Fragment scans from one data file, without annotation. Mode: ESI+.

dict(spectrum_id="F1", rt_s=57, mz=[703.80, 704.60, 720.30, 734.50, 742.67, 758.51, 758.61, 758.96, 759.39, 759.64, 760.45, 760.65, 760.96, 761.67, 761.90, 762.83, 773.30, 784.60, 785.70, 786.62, 786.76, 788.67, 809.50, 810.83, 811.63, 811.78, 813.55, 814.80], height=[20, 25, 20, 20, 20, 65, 85, 30, 30, 60, 50, 100, 20, 25, 30, 25, 35, 25, 45, 35, 55, 35, 25, 25, 50, 25, 60, 30])

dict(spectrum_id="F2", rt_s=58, mz=[703.55, 703.77, 729.65, 732.57, 733.80, 734.10, 734.45, 734.74, 736.65, 758.26, 758.66, 758.90, 759.74, 759.89, 760.48, 760.70, 770.10, 782.50, 783.73, 784.40, 784.60, 785.40, 785.90, 786.40, 786.64, 810.60, 813.53, 813.67], height=[36, 29, 29, 100, 43, 43, 43, 64, 29, 57, 79, 29, 43, 36, 100, 71, 36, 43, 29, 43, 29, 43, 43, 29, 57, 64, 50, 43])

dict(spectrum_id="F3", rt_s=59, mz=[703.44, 703.65, 704.77, 731.70, 732.60, 734.60, 734.80, 758.20, 758.50, 758.83, 759.56, 759.87, 760.30, 760.55, 760.72, 761.57, 761.80, 769.70, 782.80, 786.20, 786.54, 786.72, 787.38, 787.73, 808.42, 810.54, 812.60, 814.82], height=[31, 44, 25, 50, 31, 25, 25, 50, 69, 100, 31, 38, 38, 38, 56, 69, 50, 25, 25, 38, 62, 81, 38, 38, 25, 25, 25, 25])

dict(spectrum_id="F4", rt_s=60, mz=[703.30, 703.64, 721.50, 729.70, 732.60, 733.40, 733.70, 734.44, 758.64, 758.91, 759.72, 760.03, 760.41, 760.53, 760.78, 761.20, 761.40, 782.82, 784.77, 785.00, 786.34, 786.54, 786.95, 787.30, 787.60, 810.90, 811.30, 847.80], height=[31, 31, 23, 23, 23, 23, 23, 38, 100, 31, 62, 31, 23, 31, 62, 31, 31, 31, 62, 31, 38, 62, 54, 31, 62, 31, 31, 31])

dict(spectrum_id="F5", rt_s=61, mz=[703.70, 703.95, 704.60, 719.00, 720.80, 734.80, 758.47, 758.70, 759.62, 759.90, 760.17, 760.55, 760.68, 761.44, 782.33, 783.60, 785.73, 786.30, 786.59, 786.86, 788.77, 806.40, 806.70, 808.50, 810.57, 811.72, 813.77, 814.70], height=[33, 25, 25, 25, 25, 25, 33, 67, 50, 42, 33, 42, 100, 33, 33, 42, 33, 33, 67, 33, 33, 42, 50, 33, 33, 42, 50, 42])

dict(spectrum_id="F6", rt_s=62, mz=[703.60, 703.87, 734.87, 746.24, 746.50, 746.70, 758.46, 758.62, 759.70, 760.10, 760.49, 760.61, 761.70, 768.60, 770.44, 774.80, 782.40, 784.63, 784.76, 786.34, 786.63, 788.74, 789.30, 789.50, 790.90, 794.10, 813.87, 814.53], height=[27, 55, 36, 45, 27, 45, 73, 100, 36, 27, 55, 55, 27, 27, 27, 27, 27, 45, 27, 45, 91, 27, 36, 64, 27, 27, 36, 36])

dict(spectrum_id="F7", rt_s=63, mz=[703.46, 703.89, 732.85, 743.20, 746.50, 758.10, 758.30, 758.59, 758.98, 759.73, 759.99, 760.44, 760.66, 760.90, 761.13, 761.60, 761.90, 763.00, 767.30, 770.60, 782.56, 786.56, 787.46, 787.70, 808.80, 813.70, 814.80, 839.60], height=[25, 25, 25, 17, 17, 17, 50, 75, 50, 17, 25, 25, 100, 42, 17, 33, 17, 17, 33, 17, 25, 67, 42, 25, 25, 25, 25, 33])

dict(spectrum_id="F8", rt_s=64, mz=[701.80, 703.63, 703.80, 733.40, 734.50, 758.49, 758.66, 759.65, 760.30, 760.64, 761.00, 761.50, 762.60, 770.70, 771.70, 785.00, 786.56, 786.80, 787.66, 788.50, 793.50, 806.50, 807.70, 810.60, 811.46, 811.80, 812.10, 816.60], height=[25, 25, 38, 38, 38, 38, 38, 38, 88, 88, 62, 38, 38, 38, 50, 38, 62, 100, 50, 38, 38, 38, 50, 62, 38, 75, 38, 38])

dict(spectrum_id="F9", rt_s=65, mz=[703.60, 703.90, 719.80, 731.80, 732.60, 732.90, 734.40, 746.80, 747.50, 756.70, 758.00, 758.25, 758.37, 758.57, 759.47, 760.55, 760.80, 761.80, 786.45, 786.62, 788.63, 788.82, 789.66, 792.50, 810.75, 811.60, 814.86, 841.80], height=[43, 29, 43, 29, 43, 29, 57, 29, 29, 29, 29, 29, 57, 100, 57, 71, 57, 71, 43, 57, 57, 57, 43, 43, 43, 43, 43, 43])

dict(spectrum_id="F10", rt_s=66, mz=[690.80, 703.40, 703.80, 704.80, 732.47, 734.27, 758.39, 758.72, 759.30, 759.56, 760.20, 760.60, 761.58, 762.50, 771.10, 782.74, 783.50, 784.76, 786.34, 786.66, 787.00, 787.56, 788.70, 789.70, 790.00, 806.60, 807.90, 813.76], height=[17, 25, 25, 33, 17, 17, 25, 75, 17, 25, 17, 100, 17, 17, 17, 25, 17, 42, 25, 50, 17, 67, 17, 25, 17, 25, 17, 25])

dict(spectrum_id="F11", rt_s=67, mz=[522.60, 703.40, 703.70, 703.90, 704.50, 704.67, 704.90, 705.90, 732.44, 758.44, 758.70, 759.70, 760.33, 761.66, 762.70, 782.40, 782.60, 784.40, 784.70, 786.70, 787.60, 787.80, 807.60, 811.20, 811.70, 811.90, 813.90, 815.94], height=[22, 67, 100, 22, 33, 22, 22, 33, 33, 44, 44, 33, 22, 44, 33, 33, 33, 44, 44, 56, 33, 33, 44, 33, 33, 67, 44, 33])

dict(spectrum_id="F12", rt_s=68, mz=[703.84, 704.70, 731.80, 732.70, 734.70, 742.10, 746.40, 746.83, 757.90, 758.30, 758.60, 758.83, 759.70, 759.90, 760.46, 760.83, 762.80, 769.40, 770.60, 782.70, 783.80, 784.90, 785.85, 786.59, 803.80, 810.50, 813.46, 815.00], height=[43, 29, 43, 43, 43, 29, 29, 29, 29, 29, 57, 57, 29, 100, 86, 29, 43, 43, 43, 43, 43, 57, 43, 86, 71, 71, 43, 57])

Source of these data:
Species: Homo sapiens
Instrument: ABI Sciex 5500 QTrap
Study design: Targeted metabolomics of serum from sepsis patients with direct (pulmonary) or indirect (extrapulmonary) ARDS and from non-ARDS healthy controls. The aim is to find metabolites that separate ARDS from controls and direct from indirect ARDS.
Preparation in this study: Serum (50 µL) spiked with internal standards, chloroform/water liquid-liquid extraction, organic phase dried and reconstituted in methanol; LC-MS/MS MRM on ABI Sciex 5500 QTrap.
Clinical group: sepsis-induced indirect ARDS
Material: serum
Sample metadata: factor: eARDS
Data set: Targeted metabolomics for ARDS
